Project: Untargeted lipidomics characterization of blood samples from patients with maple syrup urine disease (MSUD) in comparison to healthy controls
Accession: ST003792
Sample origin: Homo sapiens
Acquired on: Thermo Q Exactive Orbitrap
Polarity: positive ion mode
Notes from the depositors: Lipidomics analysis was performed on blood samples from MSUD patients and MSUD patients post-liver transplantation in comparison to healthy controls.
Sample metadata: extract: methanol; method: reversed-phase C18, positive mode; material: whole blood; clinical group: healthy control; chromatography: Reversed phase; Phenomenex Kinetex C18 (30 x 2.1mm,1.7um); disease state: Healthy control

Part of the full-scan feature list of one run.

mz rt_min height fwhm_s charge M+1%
399.2507 2.15 4.7e4 14 - -
260.1167 2.15 4.4e4 38 - -
205.0859 2.15 3.7e4 10 - -
462.4150 2.17 2.2e5 11 - -
829.6416 2.17 1.5e5 6 1 43
813.6076 2.17 7.2e4 8 - -
467.3712 2.17 7.2e4 8 - -
896.5418 2.17 5.3e4 5 - -
872.6100 2.19 2.7e5 9 1 46
770.5324 2.19 2.6e5 16 1 41
650.4388 2.19 1.8e5 6 - -
850.5214 2.19 1.4e5 9 1 61
684.5387 2.19 1.3e5 5 - -
713.4740 2.19 1.0e5 6 - -
714.4722 2.19 8.8e4 9 - -
886.6167 2.19 8.0e4 19 1 79
592.3965 2.19 5.9e4 6 - -
787.5306 2.21 2.2e5 10 - -
575.5032 2.21 1.6e5 6 - -
690.5060 2.21 1.6e5 5 - -
418.3885 2.21 1.5e5 8 - -
760.5112 2.21 1.5e5 23 1 41
673.4807 2.21 1.1e5 5 - -
901.5418 2.21 1.1e5 5 - -
916.6354 2.21 7.4e4 13 - -
183.1015 2.21 5.1e4 77 - -
163.0753 2.21 4.7e4 96 - -
780.5167 2.24 3.1e5 22 - -
824.5415 2.24 2.8e5 16 1 52
748.5467 2.24 2.4e5 9 1 45
778.4991 2.24 1.2e5 19 1 52
601.5187 2.24 6.5e4 9 - -
888.6309 2.24 5.3e4 13 - -
233.0785 2.24 4.8e4 20 - -
786.4905 2.26 2.9e5 5 1 52
436.3419 2.26 2.8e5 5 - -
450.3577 2.26 2.6e5 8 1 29
691.5372 2.26 2.3e5 4 - -
251.1276 2.26 2.2e5 6 - -
822.5247 2.26 1.8e5 18 1 41
365.3201 2.26 1.6e5 9 - -
820.5156 2.26 1.6e5 5 - -
454.2926 2.26 1.5e5 6 - -
261.1483 2.26 1.3e5 5 - -
1433.7582 2.26 1.2e5 8 1 95
698.4750 2.26 1.1e5 13 - -
476.3738 2.26 1.0e5 5 - -
190.0497 2.26 7.3e4 5 - -
717.4901 2.26 7.2e4 19 - -
685.2027 2.26 3.4e4 14 - -
301.2371 2.28 2.8e5 8 - -
778.6187 2.28 2.3e5 4 - -
430.3890 2.28 2.0e5 8 - -
865.6396 2.28 1.4e5 8 - -
742.5006 2.28 1.2e5 20 1 39
139.0389 2.28 9.5e4 5 - -
706.5016 2.28 8.3e4 6 - -
740.4870 2.28 7.2e4 16 - -
704.4861 2.28 5.9e4 9 - -
429.3688 2.30 2.9e5 8 1 26
715.4890 2.30 2.5e5 5 - -
717.5528 2.30 2.1e5 5 - -
763.6051 2.30 2.0e5 4 - -
472.4357 2.30 1.8e5 5 - -
444.4044 2.30 1.7e5 6 1 35
231.1590 2.30 1.6e5 8 - -
129.0553 2.30 1.4e5 5 - -
416.3730 2.30 1.4e5 6 - -
147.0651 2.30 1.1e5 5 - -
171.1016 2.30 6.9e4 27 - -
831.6006 2.32 3.5e5 8 - -
866.5884 2.32 1.8e5 11 1 48
718.5026 2.32 1.0e5 11 - -
724.4910 2.32 7.7e4 11 - -
239.1487 2.32 7.2e4 97 - -
768.5160 2.32 6.7e4 16 - -
146.0811 2.32 4.7e4 36 - -
875.6297 2.34 2.1e5 4 - -
820.5483 2.34 1.8e5 9 1 61
773.6114 2.34 1.8e5 6 - -
900.6409 2.34 1.6e5 4 - -
864.5722 2.34 1.6e5 6 1 45
868.6039 2.34 1.0e5 14 1 63
762.5034 2.34 9.5e4 10 1 66
195.1379 2.34 3.9e4 8 - -
771.6004 2.36 2.5e5 8 1 59
846.6734 2.36 2.1e5 13 1 32
984.5549 2.36 1.3e5 5 - -
464.4313 2.36 7.9e4 5 - -
603.5347 2.36 5.9e4 6 - -
871.6266 2.36 4.6e4 8 - -
149.0597 2.36 3.9e4 19 - -
592.4695 2.38 2.9e5 4 - -
744.5169 2.38 2.2e5 16 1 44
797.6145 2.38 1.4e5 5 - -
277.1755 2.38 1.2e5 60 - -
703.5386 2.38 1.1e5 9 - -
269.1855 2.38 1.1e5 13 - -
212.2007 2.38 1.0e5 8 - -
245.1858 2.38 5.7e4 104 - -
